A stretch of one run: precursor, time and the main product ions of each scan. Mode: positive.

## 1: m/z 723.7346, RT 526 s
723.7254	100
706.4954	60
370.3537	53
369.3495	44
663.4531	37
355.1875	21
607.3879	16
88.1126	12
706.5414	11
582.5474	8
540.4608	8
453.2586	5
319.2268	3
294.2984	3
59.0631	2
147.1135	2
580.3643	2

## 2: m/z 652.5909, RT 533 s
634.6402	100
265.2710	26
264.2673	19
652.5886	10
616.6294	9
266.2741	8
283.2816	4

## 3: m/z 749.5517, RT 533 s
632.6331	100
650.6431	25
264.2675	23
433.3531	19
432.3484	16
451.3636	12
614.6191	11
450.3614	7
689.5961	5
731.5919	3
492.3690	3
381.1998	3
184.0718	3
732.5888	3
671.5820	3

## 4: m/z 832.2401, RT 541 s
832.2411	100
355.0702	25
281.0511	8
184.0727	6
773.5089	6
649.5150	5
429.0888	5
221.0834	4
503.1076	4
415.0364	3
341.0176	2
299.0616	2
577.1265	2
772.6102	1
266.9984	1
815.2134	1
400.9836	1
185.0754	1
295.1036	1
359.0294	1
489.0553	1

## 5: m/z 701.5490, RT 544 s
701.5485	100
333.2030	5
683.5486	2
184.0709	2
431.3111	1
445.3209	1
641.8735	1
563.4430	1
699.2898	1
332.1228	1
641.3552	1

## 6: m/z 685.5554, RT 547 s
468.4115	100
440.3813	71
685.5501	67
412.3491	52
467.4080	45
439.3775	43
496.4435	41
411.3455	36
524.4744	27
495.4403	15
317.2076	9
523.4688	8
552.5040	7
183.1734	4
384.3199	3

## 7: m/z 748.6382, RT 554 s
741.5949	100
575.5016	82
184.0722	73
475.3827	57
547.4687	54
731.5908	50
688.5624	49
688.6450	43
682.6197	39
451.3760	38
680.6169	36
525.4760	33
563.5183	24
642.6443	22
641.6311	22
589.5217	21
730.7093	19
739.2635	15
712.6580	15
449.3630	15
607.5660	14
561.4845	13
524.4784	13
489.3903	13
485.3369	13
88.1178	12
443.2620	12
731.6882	12
730.7331	12
670.6562	11
647.5434	11
520.5119	10
493.4371	9
463.3889	9
461.2807	9
461.3587	9

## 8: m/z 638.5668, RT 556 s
620.6605	100
621.3130	50
268.2999	45
638.5695	44
269.3035	40
565.2516	29
370.3939	22
369.3934	20
368.3875	17
509.1775	16
270.3054	15
618.6732	13
297.3295	10
71.0875	9
311.2933	9
288.3195	8
636.5549	8
571.5900	7
286.3172	7
287.3156	6
83.0915	6
636.5933	6
636.6161	6
340.3481	6
283.2641	6
510.1918	5
281.2822	5
123.1191	5
135.1145	4
589.5820	4

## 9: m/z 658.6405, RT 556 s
658.6450	100
640.6274	95
360.3515	18

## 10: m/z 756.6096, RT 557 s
756.6042	100
696.5830	29
337.2401	14
355.2509	7
700.6542	4
184.0735	2
416.3081	2
397.2922	1
360.3502	1
636.5270	1
754.1585	1

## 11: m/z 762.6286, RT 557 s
465.3924	100
680.6190	68
601.5167	48
463.3761	40
491.4081	39
545.4549	31
573.4844	31
517.4241	21
745.6314	18
575.5001	17
489.3921	16
519.4395	16
467.4081	15
184.0727	14
547.4698	14
493.4218	5
263.2368	5
702.6053	4

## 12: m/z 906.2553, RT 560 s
906.2607	100
429.0888	20
355.0697	14
184.0726	5
341.0175	5
281.0505	4
221.0837	3
503.1073	2
295.1025	2
415.0364	1
889.2369	1
359.0281	1
299.0607	1
207.0321	1
577.1270	1
651.1443	1
266.9989	1
489.0575	1
369.1222	1

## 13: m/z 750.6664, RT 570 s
750.6637	100
549.4849	31
743.6133	18
88.1130	9
477.3928	8
577.5187	6
479.4076	5
563.5002	5
521.4508	4
493.4225	4
451.3795	4
491.4061	3
505.4270	3
453.3951	3
465.3904	2
591.5356	2
463.3781	2
733.5953	2
481.4289	2
535.4684	1
533.4709	1
491.4243	1
748.2696	1
715.6031	1
439.3684	1
522.5192	1

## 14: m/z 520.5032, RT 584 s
520.5095	100
264.2680	81
282.2777	14
123.1138	6
502.5054	6
236.2404	6
263.2552	5
503.3015	4
262.2490	4
502.4866	4
252.2654	4
490.4941	3
183.1762	3
82.0722	3
320.2680	3
266.2535	2

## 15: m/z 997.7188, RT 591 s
997.7263	100
184.0727	13
669.4882	2
713.6173	2
651.5224	2
937.5633	2
938.0085	1
652.5346	1
650.5101	1
937.6216	1
915.6901	1
912.6989	1
741.6160	1
667.4658	1
339.2808	1

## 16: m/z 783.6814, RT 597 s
783.6841	100
184.0722	28
185.0766	4
509.4474	4
523.4611	4
261.2200	3
521.4655	3
600.4953	3
481.4306	2
524.4590	2
483.4263	2
551.4949	2
537.4813	2
566.5076	2
484.4349	2
507.4463	2
724.4890	2
511.4643	2
510.4482	2
197.0804	2
535.4936	1
313.2740	1
498.4591	1
538.4807	1
781.0849	1
482.4332	1
471.4203	1

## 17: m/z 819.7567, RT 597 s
546.4593	100
524.4743	90
574.4901	87
522.4590	73
523.4713	51
545.4558	50
576.5067	46
802.6990	46
548.4746	43
521.4557	42
520.4431	41
573.4867	38
602.5219	36
519.4393	24
547.4707	20
575.5022	20
784.6890	16
550.4901	14
601.5178	12
604.5363	10
261.2206	9
578.5211	9
549.4860	7
313.2720	5
285.2413	4
262.2233	4
603.5355	4
314.2770	4
817.0762	4
577.5184	4
243.2094	4
263.2356	3

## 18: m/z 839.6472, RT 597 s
839.6560	100
523.4709	3
546.4548	3
522.4567	3
524.4777	3
574.4900	3
264.2694	3
184.0721	2
597.4850	2
535.4723	2
559.5626	2
599.4965	2
821.7050	2
545.4594	2
548.4702	2
576.5021	2
520.4359	2
573.4878	2
563.5073	2
571.4768	1
575.5012	1
521.4550	1
780.6038	1
762.5101	1
602.5170	1
550.4896	1
519.4412	1
837.1035	1
583.4681	1
262.2517	1
781.5583	1
549.5032	1
265.2704	1
558.5608	1
287.2382	1
836.9879	1

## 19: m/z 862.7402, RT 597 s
849.6932	100
551.5020	53
845.7238	12
569.4526	12
621.4845	10
547.4681	10
575.4985	8
599.5057	6
595.4698	6
589.4881	5
558.5574	5
549.4882	4
593.4513	4
571.4692	4
264.2685	4
567.4433	4
577.5209	4
545.4578	4
859.9294	3
313.2724	3
236.2374	3

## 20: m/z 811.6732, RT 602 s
811.6741	100
184.0726	17
549.4883	10
521.4567	9
495.4410	8
577.5207	7
523.4720	3
185.0753	2
555.4445	1
509.4448	1
535.4647	1
183.1744	1
809.0543	1
793.6591	1

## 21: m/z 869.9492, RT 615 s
599.5029	100
866.7280	69
853.7263	39
597.4873	36
587.5013	34
573.4875	32
851.7424	31
589.5174	25
575.5038	23
549.4849	22
601.5188	20
543.4722	14
265.2720	13
236.2381	13
591.5342	12
264.2672	12
757.6827	12
571.4734	10
287.2346	10
588.6002	10
261.2189	10

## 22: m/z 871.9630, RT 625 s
575.5029	100
599.5035	76
855.7491	53
577.5189	38
551.5079	35
854.7390	30
265.2732	29
573.4887	27
264.2645	25
601.5117	19
614.6194	18
601.5272	18
576.5066	15
600.5073	11
617.6251	10
615.6135	10
266.2811	9
597.4808	8
588.5974	8
313.2775	8
236.2430	8
327.2861	8
589.5065	8
613.6087	7
261.2203	7
589.6101	7
239.2348	7
784.5835	6
598.4944	6
629.5405	6
617.5795	6
615.4910	6
525.4680	5
262.2521	5
337.2727	4
574.4923	4

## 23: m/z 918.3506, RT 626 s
613.8918	100
918.3518	77
614.8976	20
612.8865	18

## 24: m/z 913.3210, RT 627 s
913.3210	100
609.8654	32
608.8586	27
610.8718	25
592.5374	24
895.8660	18
591.5331	16
611.8782	15
612.8851	10
896.7784	9
626.5187	7
614.5214	6
613.8884	5
625.5176	4
613.5173	4
894.8669	3
264.2672	3
287.2352	3
607.8525	2
615.6288	2
590.5216	2
640.5372	2
269.2240	2
604.5347	2
628.5384	2
327.2884	2
600.5048	2
603.5357	2
616.5363	2
589.5187	2
203.1787	2
339.2889	1
614.6191	1
288.2399	1
639.5331	1
614.8937	1

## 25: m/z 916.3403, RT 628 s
916.3388	100
611.8778	51
612.8839	46
613.8898	17
610.8711	4
614.8925	2

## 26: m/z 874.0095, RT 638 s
575.5017	100
577.5176	93
601.5164	93
576.5037	39
591.5323	30
600.5041	28
603.5294	25
856.7462	19
573.4938	15
578.5232	10
599.4979	9
551.5005	8
855.7698	7
857.7684	7
616.6255	7
313.2723	6
602.5141	5
574.4928	5
615.6284	5
264.2698	5
838.7322	4
617.6276	3
574.4678	3
856.7940	3

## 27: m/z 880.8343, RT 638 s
580.5269	100
579.5234	88
581.5309	75
606.5425	69
605.5394	53
607.5458	48
578.5181	42
577.5107	19
604.5360	16
582.5440	15
583.5437	8
863.7852	7
599.4998	6
576.5098	6
625.5137	5
603.5335	4
608.5626	3
609.5629	3

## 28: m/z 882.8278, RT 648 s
882.8291	100
579.5302	20
580.5297	19
608.5610	18
581.5368	18
609.5667	15
582.5440	13
607.5576	11
605.5494	10
577.5177	10
583.5468	8
578.5211	4
606.5533	4
553.5060	2
552.5069	2
600.5042	1
551.5018	1
599.4999	1
879.9679	1
239.2370	1
267.2657	1
865.8044	1
265.2538	1
601.5189	1

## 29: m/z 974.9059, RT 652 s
974.9073	100
873.7770	19
88.1124	12
872.7733	4
603.5314	2
605.5485	1
925.8016	1
88.0768	1
956.9182	1
871.7828	1
602.5161	1
925.7502	1

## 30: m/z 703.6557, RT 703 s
703.6584	100
184.0719	27
523.9023	1
265.2513	1
124.9981	1
643.2441	1
701.3899	1

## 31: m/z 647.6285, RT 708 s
647.6325	100
57.0718	1
587.8709	1
441.2900	1
527.8892	1
71.0866	1
85.1012	1

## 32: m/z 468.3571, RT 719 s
468.3558	100
202.0590	21
425.3374	19
188.0445	7
189.0509	5
257.1129	5
451.3636	3
159.0401	3
327.1979	2
283.1741	2
453.3285	2
244.1075	1
408.8401	1
408.9457	1
408.2468	1
190.0621	1
397.2717	1
440.3468	1
301.2174	1
271.1662	1
271.1299	1
383.2595	1
451.4503	1
427.1168	1

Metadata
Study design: Serum lipidomics of patients with secondary progressive multiple sclerosis (SPMS) compared with benign multiple sclerosis (BMS). The aim is to find lipid biomarkers that distinguish SPMS from BMS. Pooled plasma, lipid standards and experiment pool runs serve as controls.
Preparation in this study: Serum lipid extraction.
Run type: pooled QC
Method: LC-QTOF positive mode
Title: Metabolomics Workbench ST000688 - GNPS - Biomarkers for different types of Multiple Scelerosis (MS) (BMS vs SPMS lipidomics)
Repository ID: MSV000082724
